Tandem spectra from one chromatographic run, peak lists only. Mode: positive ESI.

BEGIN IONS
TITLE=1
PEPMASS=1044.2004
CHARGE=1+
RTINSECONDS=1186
1025.9639 100
959.3440 73
1009.2341 64
1008.5729 56
993.2188 53
937.2405 50
986.3083 44
905.0733 34
1026.9203 32
1006.3533 31
921.1108 25
983.6580 25
928.4517 22
958.6219 21
1029.9507 19
999.7549 16
944.4727 15
906.0095 14
984.7654 12
929.1578 12
791.7091 11
810.5031 10
END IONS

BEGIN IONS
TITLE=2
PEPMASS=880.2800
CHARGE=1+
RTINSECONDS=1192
817.1127 100
357.0077 51
355.0333 46
356.0396 36
816.0755 21
503.0814 18
505.1772 18
445.1008 15
431.2366 12
579.0245 12
817.7196 11
862.5394 10
845.1414 10
861.7114 10
341.1532 10
280.9651 10
801.0071 9
428.9502 8
795.0120 8
371.1302 8
521.1707 7
822.3995 7
END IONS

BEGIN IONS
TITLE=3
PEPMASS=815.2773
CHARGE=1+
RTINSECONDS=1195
796.5731 100
797.5761 61
185.1446 6
478.4029 6
689.4458 6
371.1693 6
307.7369 5
679.5843 5
311.7870 5
740.8654 5
100.0304 4
145.0734 4
END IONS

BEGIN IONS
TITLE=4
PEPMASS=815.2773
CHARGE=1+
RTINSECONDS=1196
796.5844 100
797.5197 74
757.3659 29
730.0681 15
755.0299 10
778.8152 9
798.5495 9
789.2851 8
755.7445 8
779.5534 6
665.2679 6
756.6910 5
731.0645 5
781.2650 4
699.0591 4
743.9734 4
768.8525 4
643.5079 3
699.8095 3
480.2286 3
END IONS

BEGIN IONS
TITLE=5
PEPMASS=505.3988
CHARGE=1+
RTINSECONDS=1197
496.8138 100
487.3646 81
497.4256 80
446.9549 46
445.2455 40
491.6896 36
283.0357 35
488.5175 35
420.1667 29
468.9638 24
470.2291 20
417.2061 19
446.2518 16
447.8838 16
420.9286 16
489.2320 14
281.0819 14
385.4380 13
388.7029 13
460.8917 12
404.0004 12
192.9589 11
END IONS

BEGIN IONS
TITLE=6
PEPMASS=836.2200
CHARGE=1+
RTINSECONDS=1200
819.2578 100
818.6193 24
802.9038 13
729.1390 11
713.1014 11
787.2089 9
817.7717 7
801.3156 7
699.1421 6
505.1211 6
506.2224 5
744.3027 4
745.2027 4
712.2643 3
625.1282 3
END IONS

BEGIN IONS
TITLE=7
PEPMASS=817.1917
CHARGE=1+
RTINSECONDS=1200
711.1093 100
727.1791 51
799.4028 30
697.1774 29
785.0941 22
623.1172 21
798.7953 9
221.1356 9
800.9609 7
726.1824 6
609.0792 4
728.8844 4
489.0946 3
534.9445 3
END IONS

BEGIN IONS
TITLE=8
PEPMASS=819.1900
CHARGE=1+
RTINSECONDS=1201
713.1335 100
729.0225 75
787.2200 34
801.0565 30
699.1409 25
712.5049 23
625.0778 17
711.3481 13
698.2578 8
611.0065 8
801.7043 7
786.2593 7
803.2460 6
727.2906 5
221.0624 5
622.9882 5
802.6239 3
END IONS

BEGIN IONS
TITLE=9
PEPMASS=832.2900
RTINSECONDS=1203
503.0048 100
741.0630 92
429.0168 44
280.9833 27
354.9840 19
445.0526 12
371.0076 11
519.0347 10
739.9239 9
340.9603 5
299.0094 4
725.2233 3
814.4016 3
END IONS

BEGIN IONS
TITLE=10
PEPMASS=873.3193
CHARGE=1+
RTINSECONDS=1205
815.0941 100
837.3037 84
855.4221 49
757.3373 39
856.3033 36
787.8200 34
813.3978 31
838.4482 21
755.0845 21
816.0444 21
835.3850 19
836.1484 17
789.0626 16
854.7808 15
731.4733 12
842.7117 11
483.3873 11
810.0137 10
812.5340 10
795.1766 10
828.6188 9
311.2654 9
END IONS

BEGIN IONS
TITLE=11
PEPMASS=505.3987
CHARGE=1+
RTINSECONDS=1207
487.3987 100
283.0200 98
497.4507 94
496.7791 91
447.0640 86
448.0717 82
281.0447 75
282.0008 57
445.1062 40
388.8580 40
417.1237 38
370.9269 34
469.9810 31
443.9379 27
341.1357 27
491.9530 26
488.3688 26
387.0568 23
181.0825 22
443.2030 21
477.3560 20
221.0888 20
END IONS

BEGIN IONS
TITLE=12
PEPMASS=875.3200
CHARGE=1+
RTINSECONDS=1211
858.5212 100
839.4115 95
857.5817 92
790.4405 84
815.3937 70
789.4906 56
831.1067 51
816.7233 49
759.0338 48
818.4579 38
845.4475 38
840.5940 35
814.6863 34
817.6167 32
545.4318 32
785.0016 31
311.2991 31
849.0486 29
856.8835 26
811.6292 23
271.0932 20
639.1985 19
END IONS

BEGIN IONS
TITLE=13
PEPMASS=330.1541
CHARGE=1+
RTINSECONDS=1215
186.0709 100
270.2862 99
268.3127 85
312.2729 52
207.0492 46
272.1624 38
145.1384 30
313.1209 26
311.2112 25
238.2635 19
213.0957 16
271.3078 14
198.2422 14
186.9800 11
258.0917 11
197.1066 11
293.9899 9
272.9567 9
261.8534 9
199.1277 8
291.8852 8
237.2287 7
END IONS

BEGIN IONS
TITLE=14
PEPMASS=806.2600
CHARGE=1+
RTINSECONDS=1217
237.0791 100
239.0757 26
238.0795 26
311.0990 5
163.0601 3
END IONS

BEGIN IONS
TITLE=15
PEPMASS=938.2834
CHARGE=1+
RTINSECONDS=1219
355.0697 100
237.0791 68
341.0171 59
281.0508 40
266.9988 28
359.0286 25
285.0096 25
299.0612 13
149.0445 12
429.0872 12
223.0633 11
207.0318 8
225.0423 8
221.0840 7
415.0364 6
147.0653 6
371.0989 3
END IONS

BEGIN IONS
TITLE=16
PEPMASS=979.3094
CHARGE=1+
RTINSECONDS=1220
960.6578 100
943.2811 91
893.4791 82
921.7863 63
847.0272 60
861.3002 57
894.3224 40
809.6269 39
944.0325 36
638.2351 34
845.4181 32
902.8071 27
894.9518 26
910.5067 26
918.5450 23
928.6113 22
885.4016 19
927.6104 19
941.4289 19
915.6507 19
532.3699 18
742.7639 17
END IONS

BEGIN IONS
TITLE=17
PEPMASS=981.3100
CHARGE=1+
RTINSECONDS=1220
963.8392 100
965.0566 70
896.5605 69
917.9234 67
922.6548 62
864.3335 56
909.3879 55
949.5386 50
416.2760 39
837.5249 38
952.9644 36
945.1924 30
899.1354 26
710.8171 26
860.7116 26
859.6679 24
771.3524 23
822.9022 22
844.5376 17
962.8705 17
660.0892 17
892.7745 16
END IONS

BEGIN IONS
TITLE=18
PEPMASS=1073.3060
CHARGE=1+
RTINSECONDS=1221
1039.4073 100
354.9743 47
1038.6154 41
1037.8514 24
503.0316 17
431.0933 16
429.1044 15
299.0043 15
505.2258 12
372.0485 8
267.0500 8
1023.1032 7
521.0673 6
817.3426 6
282.1891 6
447.2809 6
1016.2628 6
504.2026 5
1014.4301 5
1056.7312 4
431.8128 4
577.3477 4
END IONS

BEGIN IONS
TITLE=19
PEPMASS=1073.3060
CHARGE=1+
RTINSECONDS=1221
1038.1306 100
355.0147 21
1036.7511 21
356.1739 15
430.0176 11
280.9834 11
371.0323 10
341.0960 10
503.0319 8
1022.2861 7
429.3876 7
1015.3975 7
504.0975 7
265.9769 6
816.3655 6
1037.4860 6
267.1862 5
625.3560 5
300.0140 4
799.1610 3
END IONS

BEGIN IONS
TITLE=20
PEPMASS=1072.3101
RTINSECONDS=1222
1037.2804 100
355.1869 55
429.1407 37
1036.4528 36
445.2198 23
281.0320 21
503.0833 17
371.1548 17
577.0865 9
299.0508 7
341.0101 7
815.0148 6
1011.5251 5
1020.0172 4
1014.1578 4
519.2255 4
325.2830 3
1013.4515 3
END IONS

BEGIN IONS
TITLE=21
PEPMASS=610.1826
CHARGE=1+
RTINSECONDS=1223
355.0698 100
221.0842 34
281.0510 24
400.9844 17
266.9988 16
285.0094 16
149.0448 12
415.0365 10
299.0616 9
147.0656 7
239.0948 6
326.9656 3
418.9948 3
END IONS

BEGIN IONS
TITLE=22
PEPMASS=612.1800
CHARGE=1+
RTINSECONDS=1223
357.0673 100
355.0698 60
221.0841 39
356.0702 37
281.0508 22
402.9821 21
223.0806 16
283.0480 16
149.0447 16
266.9987 15
285.0093 14
417.0346 13
268.9958 12
222.0847 11
147.0654 11
287.0063 11
282.0515 9
299.0616 8
301.0582 7
239.0948 7
400.9838 7
267.9991 6
END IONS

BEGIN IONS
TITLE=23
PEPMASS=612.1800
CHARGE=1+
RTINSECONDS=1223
357.0611 100
355.0829 53
356.1041 37
579.0756 9
373.0933 5
595.0525 5
221.0414 4
281.0456 4
283.0299 4
END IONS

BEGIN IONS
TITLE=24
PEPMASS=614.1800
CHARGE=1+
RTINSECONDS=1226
357.0672 100
359.0649 63
358.0675 46
223.0807 31
356.0701 28
221.0841 27
283.0479 22
355.0699 20
404.9796 17
268.9956 16
287.0063 16
149.0445 15
222.0843 14
402.9822 13
281.0508 10
419.0319 10
282.0510 10
403.9826 10
301.0584 10
147.0654 9
417.0342 9
151.0413 9
END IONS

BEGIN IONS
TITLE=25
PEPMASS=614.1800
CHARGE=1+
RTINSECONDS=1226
357.0551 100
359.0304 69
358.0522 43
356.0908 24
355.0673 18
580.9794 10
597.2104 6
283.0339 5
373.0710 5
375.0166 4
223.1002 4
END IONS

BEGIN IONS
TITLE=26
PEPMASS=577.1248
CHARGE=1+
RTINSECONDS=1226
221.0839 100
355.0703 66
400.9851 60
281.0515 55
149.0446 49
415.0366 23
147.0654 23
266.9980 21
285.0090 17
299.0622 17
326.9640 14
239.0958 14
418.9926 12
344.9750 11
339.9517 7
324.9870 7
388.4034 7
313.1801 6
528.2546 6
96.0035 6
END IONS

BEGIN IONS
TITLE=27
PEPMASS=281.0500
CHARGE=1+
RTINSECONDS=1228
263.2973 100
207.1382 51
239.1877 38
151.0957 34
205.1786 30
245.0491 24
183.2125 18
125.9273 16
150.0535 14
169.1224 14
264.9095 12
149.1375 12
221.1172 11
252.0225 11
235.0256 6
189.1786 6
111.1056 5
267.0923 4
240.0466 4
END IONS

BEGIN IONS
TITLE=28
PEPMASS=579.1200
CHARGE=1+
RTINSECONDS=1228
357.0025 100
355.1128 53
417.0192 47
281.0744 45
223.1158 38
221.0911 37
301.0950 34
490.9944 33
222.0667 32
283.0575 25
561.3367 22
415.0308 20
356.1019 17
403.1530 16
520.8158 16
571.5691 13
562.5772 12
469.1225 11
265.1635 10
282.0996 10
518.9862 8
297.1861 7
END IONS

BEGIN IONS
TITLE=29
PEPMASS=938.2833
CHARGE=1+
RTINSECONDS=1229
355.0695 100
237.0792 70
341.0172 59
281.0507 37
285.0089 37
359.0279 25
266.9990 23
149.0451 15
299.0610 13
223.0630 12
429.0851 11
147.0652 11
207.0309 9
225.0423 8
415.0286 8
221.0840 7
371.0952 5
811.1012 4
318.9352 4
434.3421 4
273.7979 4
217.2572 4
END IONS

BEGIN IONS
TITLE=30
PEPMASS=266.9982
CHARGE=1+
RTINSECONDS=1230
249.2853 100
145.1532 91
122.1212 45
176.0619 45
163.1350 35
151.1567 29
129.1270 28
152.1751 26
251.8481 23
155.1714 19
147.1542 17
135.1768 16
250.9199 15
130.1505 15
109.0938 14
239.1998 13
250.2178 12
125.1053 9
113.0606 8
177.0052 7
221.2418 6
END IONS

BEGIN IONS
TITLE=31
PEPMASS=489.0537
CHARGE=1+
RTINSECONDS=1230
400.9839 100
418.9947 17
149.0448 13
147.0661 8
317.1030 4
386.7091 3
401.9858 3
END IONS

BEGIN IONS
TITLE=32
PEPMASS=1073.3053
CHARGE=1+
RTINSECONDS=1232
1039.2460 100
429.2543 34
503.2936 19
1055.7386 15
800.3651 14
269.2047 13
355.0300 11
430.3179 10
820.7275 10
505.1062 10
283.3545 8
571.4788 7
356.0120 6
251.9951 5
325.0200 5
428.3456 4
1029.8840 4
END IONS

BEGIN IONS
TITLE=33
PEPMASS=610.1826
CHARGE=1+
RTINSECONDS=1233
355.0699 100
221.0842 32
281.0510 23
400.9844 17
285.0094 17
266.9989 16
149.0447 13
415.0365 10
299.0615 10
147.0655 7
239.0949 6
326.9654 4
418.9946 3
END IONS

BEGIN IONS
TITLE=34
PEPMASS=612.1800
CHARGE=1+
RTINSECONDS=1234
357.0673 100
355.0698 56
356.0701 35
221.0841 32
281.0510 20
402.9820 18
283.0480 16
266.9986 16
149.0448 16
285.0093 14
223.0804 14
147.0655 12
417.0346 11
268.9959 10
287.0067 10
222.0843 9
299.0625 7
282.0511 7
239.0943 6
267.9990 6
301.0597 6
286.0098 5
END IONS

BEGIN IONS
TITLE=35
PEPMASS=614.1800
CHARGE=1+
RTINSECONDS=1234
357.0670 100
359.0650 62
358.0669 49
356.0701 29
223.0802 27
283.0481 25
355.0699 22
221.0842 21
268.9959 20
404.9804 17
287.0072 17
149.0444 15
222.0844 14
419.0314 13
301.0574 13
402.9816 13
281.0510 9
282.0516 8
151.0418 8
285.0082 8
147.0656 8
403.9815 7
END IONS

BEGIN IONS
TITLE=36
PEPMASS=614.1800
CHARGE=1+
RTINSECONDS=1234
357.0191 100
359.0010 69
358.0034 49
356.0486 24
354.9847 17
581.0027 14
597.2186 8
283.0084 6
375.2098 5
223.1451 4
221.0152 3
373.9478 3
373.0664 3
END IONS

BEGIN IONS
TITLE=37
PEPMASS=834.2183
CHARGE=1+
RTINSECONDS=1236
817.0413 100
799.1083 19
727.0809 13
815.9302 10
711.0768 8
785.0134 6
801.0497 5
749.1573 5
817.6595 5
745.8753 3
END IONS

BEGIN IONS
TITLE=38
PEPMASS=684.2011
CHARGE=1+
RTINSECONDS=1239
221.0841 100
149.0447 72
400.9842 71
341.0173 47
147.0654 47
475.0026 40
355.0702 29
281.0508 23
225.0426 22
239.0949 20
359.0283 18
418.9960 16
207.0322 14
266.9978 13
299.0621 11
285.0095 10
429.0899 4
458.9709 4
167.0561 4
595.9349 3
END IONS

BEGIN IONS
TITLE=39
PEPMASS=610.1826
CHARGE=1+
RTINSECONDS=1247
355.0697 100
221.0841 35
281.0509 23
400.9842 17
266.9987 16
285.0093 16
149.0447 12
415.0363 10
299.0615 10
147.0655 8
239.0947 7
326.9657 3
418.9946 3
END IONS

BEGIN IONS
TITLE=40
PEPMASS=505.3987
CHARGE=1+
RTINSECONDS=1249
497.1402 100
447.1965 70
487.4245 62
488.3071 62
469.2960 49
445.2540 25
283.0559 23
461.5276 20
491.8866 19
390.0737 17
243.0571 16
448.2744 16
408.2373 16
420.8473 15
437.3939 14
253.1510 14
446.0412 13
417.2879 13
402.7882 12
443.2144 11
431.3514 11
385.2723 11
END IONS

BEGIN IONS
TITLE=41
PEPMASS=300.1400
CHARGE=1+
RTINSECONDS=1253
282.3332 100
283.2925 70
255.0057 18
193.2303 16
238.0520 15
167.9690 15
119.0924 15
240.0179 13
241.0096 10
242.8684 10
81.0847 10
272.0222 10
257.9747 9
256.2210 6
203.9787 5
242.0717 5
215.9675 5
97.0724 4
129.0122 4
276.2065 4
214.9553 3
228.2479 3
END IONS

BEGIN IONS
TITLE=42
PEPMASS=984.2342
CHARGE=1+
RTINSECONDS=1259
949.2140 100
877.0168 62
933.1085 59
948.5181 39
787.0984 30
966.0280 25
845.0627 18
925.5817 14
861.1451 14
966.9635 13
868.4952 11
899.3893 10
859.2361 10
771.0349 8
924.5065 8
757.0360 7
938.8406 6
923.6178 6
947.2602 6
898.6530 6
921.3016 5
875.5522 5
END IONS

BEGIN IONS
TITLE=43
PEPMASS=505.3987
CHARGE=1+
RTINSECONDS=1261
487.4448 100
496.7078 46
445.0661 35
491.8663 30
447.1032 30
446.1394 28
449.5020 24
387.3163 23
497.4206 22
385.2369 19
420.8564 15
468.9328 12
419.8277 12
463.2559 12
467.1821 11
287.1853 8
295.9011 8
448.1293 7
430.9253 7
488.3738 7
390.3039 7
252.9569 7
END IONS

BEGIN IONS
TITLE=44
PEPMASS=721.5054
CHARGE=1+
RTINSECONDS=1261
551.3292 100
133.0862 93
607.3912 60
247.2061 57
291.2318 55
495.2686 54
177.1124 30
469.3284 26
501.5460 19
148.9306 17
465.5152 17
704.3915 17
676.4144 16
481.7029 16
265.0032 15
117.8584 15
232.0077 15
398.8505 15
END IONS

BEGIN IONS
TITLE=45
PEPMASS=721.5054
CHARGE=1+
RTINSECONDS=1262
663.2273 100
705.6296 70
636.1165 45
685.6947 40
704.5665 39
661.3495 31
664.1158 28
703.6735 28
637.1254 23
686.5319 17
606.0730 14
605.2421 13
463.4230 11
600.7206 10
283.2752 10
464.4908 10
607.3483 9
603.0738 8
670.4182 8
713.4822 8
579.4730 8
676.4415 7
END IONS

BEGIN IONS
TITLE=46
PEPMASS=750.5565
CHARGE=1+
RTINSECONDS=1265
692.2128 100
663.4404 90
733.5875 81
715.3597 74
732.5358 62
731.8480 57
690.3892 53
664.3666 52
693.0482 52
665.1945 46
714.3215 37
634.1539 31
706.4767 29
683.7687 27
734.9504 25
632.7778 25
689.2888 25
686.7224 23
634.9968 22
707.2225 18
662.7639 17
388.1367 16
END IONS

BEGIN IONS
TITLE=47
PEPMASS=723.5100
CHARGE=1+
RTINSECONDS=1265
133.0854 100
417.0669 63
460.1740 60
447.3205 57
584.6073 56
694.1849 56
428.1022 53
717.1800 53
715.8190 52
466.0533 50
592.7592 49
130.8298 48
555.2891 47
620.5532 46
628.8719 46
679.0381 46
472.7379 45
253.2608 44
153.9670 43
92.9982 39
END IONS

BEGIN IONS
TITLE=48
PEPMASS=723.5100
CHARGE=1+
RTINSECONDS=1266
723.5074 100
664.5078 78
705.5349 70
706.5409 58
663.4648 45
665.5086 13
704.8120 8
638.6412 7
662.5294 7
608.2653 7
687.4068 5
637.9005 5
661.5576 4
714.5105 4
688.6157 4
606.9587 4
679.3681 3
470.2405 3
309.3107 3
617.5244 3
291.2957 3
685.6718 2
END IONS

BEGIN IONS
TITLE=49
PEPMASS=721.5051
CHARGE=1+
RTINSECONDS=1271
663.2768 100
661.4302 78
704.5994 57
464.4873 44
685.6043 34
703.7631 29
637.1127 28
255.3022 20
421.3302 19
645.4286 18
497.5723 17
582.0316 17
548.3508 15
622.4274 14
403.2014 13
430.8458 13
680.8311 13
636.4694 12
457.3481 11
598.2715 10
601.1201 10
678.6081 10
END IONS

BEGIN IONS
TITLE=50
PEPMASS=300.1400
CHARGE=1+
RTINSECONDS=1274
283.1590 100
282.2863 53
281.2549 23
258.2414 16
112.0887 13
240.2290 11
231.2034 10
190.0662 8
199.2464 7
232.1718 7
207.2547 6
93.0880 5
258.8523 5
213.2143 4
214.8004 4
138.9922 4
271.7469 4
256.2703 4
END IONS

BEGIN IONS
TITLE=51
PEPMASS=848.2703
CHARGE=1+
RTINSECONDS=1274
355.0696 100
341.0173 46
281.0508 37
266.9988 26
285.0093 24
359.0282 20
299.0613 15
223.0635 12
429.0878 9
149.0447 9
225.0427 7
147.0654 5
207.0318 4
221.0843 4
415.0353 4
END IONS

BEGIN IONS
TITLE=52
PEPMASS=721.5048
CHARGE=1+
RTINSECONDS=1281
685.4249 100
703.5034 96
636.3469 91
663.1322 71
686.0955 57
704.4338 52
702.4898 50
661.4911 50
664.2079 32
465.2374 30
283.1824 29
469.4398 25
605.1168 24
593.4953 24
603.0151 23
637.0322 20
683.2005 18
691.5089 17
676.8255 17
603.6214 16
578.9421 15
659.4155 15
END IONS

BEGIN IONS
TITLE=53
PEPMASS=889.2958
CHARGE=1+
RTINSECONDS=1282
870.6169 100
871.6219 49
660.8632 15
510.9115 15
207.0396 14
168.9465 14
230.9758 14
641.1467 14
369.0196 14
238.7747 13
334.8690 13
212.9802 13
766.3067 13
699.3740 13
846.9548 13
599.6043 13
695.6216 13
143.9844 12
129.1121 12
322.2047 12
END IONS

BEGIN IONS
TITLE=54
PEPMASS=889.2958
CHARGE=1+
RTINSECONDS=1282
870.6319 100
871.7059 43
831.1995 32
853.4071 30
804.7937 29
829.4732 20
773.1442 20
771.0703 14
845.7270 14
633.5232 13
850.7761 13
803.9839 13
828.7866 12
851.4809 10
798.8234 10
442.8347 10
832.0034 9
813.0099 8
727.5063 7
857.7613 7
354.2330 7
859.6892 6
END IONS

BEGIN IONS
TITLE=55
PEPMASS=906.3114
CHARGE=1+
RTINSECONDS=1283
355.0693 100
281.0503 40
341.0179 36
359.0281 21
149.0446 16
266.9982 16
285.0087 15
225.0443 11
223.0642 11
147.0655 10
299.0618 9
429.0914 8
117.9242 7
505.9754 7
690.7171 7
757.6309 7
468.3281 6
436.9680 6
198.9076 6
213.8105 6
105.0585 6
695.7545 6
END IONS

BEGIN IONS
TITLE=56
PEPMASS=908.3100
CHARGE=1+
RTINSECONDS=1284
817.1342 100
354.9774 56
357.0137 40
356.0436 35
816.2875 30
505.1341 15
503.0527 14
579.0915 13
281.0405 12
431.0968 9
428.9302 9
371.0810 8
447.1792 7
445.1863 7
577.0106 7
815.3146 6
430.0396 6
504.0278 6
578.1611 6
341.0534 4
446.0771 4
801.1863 4
END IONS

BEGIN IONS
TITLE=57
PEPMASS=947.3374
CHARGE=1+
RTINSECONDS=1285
929.5364 100
911.6547 99
910.7896 98
930.6404 76
862.6164 50
928.5982 46
887.7349 45
889.2614 43
830.6275 29
884.4995 26
886.9932 25
756.2542 25
938.7672 23
829.2557 22
863.3374 22
933.0551 20
804.8010 19
885.7715 19
912.5677 19
861.6819 19
695.4552 16
909.6479 16
END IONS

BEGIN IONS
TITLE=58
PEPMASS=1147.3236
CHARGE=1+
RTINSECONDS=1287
1113.2728 100
429.1023 53
354.9688 43
1112.4781 30
1111.6268 27
431.0705 21
356.2005 19
357.1626 17
281.0599 15
430.2036 12
445.2433 12
1096.5543 10
250.7926 9
342.1200 8
343.0765 7
299.1265 7
504.1022 6
817.4415 5
594.0789 5
503.0056 5
579.1204 4
652.2143 4
END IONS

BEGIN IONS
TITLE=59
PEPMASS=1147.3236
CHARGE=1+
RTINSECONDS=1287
1112.2994 100
1111.6299 70
429.1539 47
356.0739 18
280.9711 14
355.1519 13
430.0952 11
371.1625 10
372.1400 8
359.0098 8
504.1204 6
268.8935 6
445.1562 6
251.9542 5
249.0937 5
341.1365 4
341.9103 4
297.3489 4
1031.5123 4
1094.1106 4
326.9289 4
1095.6753 4
END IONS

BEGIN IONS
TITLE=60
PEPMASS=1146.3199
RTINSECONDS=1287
1111.2767 100
429.0164 72
355.0206 41
503.1674 33
1109.7947 22
1110.5342 21
281.0493 19
341.0341 19
371.1421 15
445.1975 14
267.0183 7
327.1826 4
873.2307 4
325.0126 3
576.9984 3
1094.6179 3
650.9747 3
END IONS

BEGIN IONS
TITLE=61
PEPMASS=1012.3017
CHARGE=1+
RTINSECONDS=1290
355.0696 100
237.0791 72
341.0173 65
281.0508 47
266.9986 33
285.0092 32
359.0280 28
299.0613 19
149.0446 14
429.0875 12
223.0636 12
221.0840 12
225.0424 12
147.0655 9
207.0318 9
415.0358 7
311.0971 4
326.9650 4
371.1006 4
207.0686 4
324.9850 3
END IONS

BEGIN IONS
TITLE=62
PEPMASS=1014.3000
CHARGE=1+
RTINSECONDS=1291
237.0791 100
355.0694 90
341.0174 56
281.0508 51
357.0668 38
356.0698 35
285.0096 33
266.9984 31
343.0149 29
359.0278 27
342.0186 24
149.0446 21
299.0616 18
238.0801 18
282.0513 17
283.0483 15
223.0627 14
221.0847 14
360.0256 12
239.0753 12
225.0430 12
147.0652 10
END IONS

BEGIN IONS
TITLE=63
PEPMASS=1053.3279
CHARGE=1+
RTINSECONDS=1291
964.9617 100
1035.6439 68
1017.9612 49
917.4843 48
890.8690 42
1017.0653 42
935.5014 39
831.1935 35
876.7697 27
892.5283 20
828.9485 19
819.0181 17
937.6187 17
990.5213 16
933.9241 15
1036.9966 15
732.4822 14
723.6210 12
816.4823 12
967.7657 11
757.1469 11
609.1707 11
END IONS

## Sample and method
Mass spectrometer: LTQ Velos ETD
Run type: blank
Method: lipidomics LC-MS/MS positive mode
Dataset: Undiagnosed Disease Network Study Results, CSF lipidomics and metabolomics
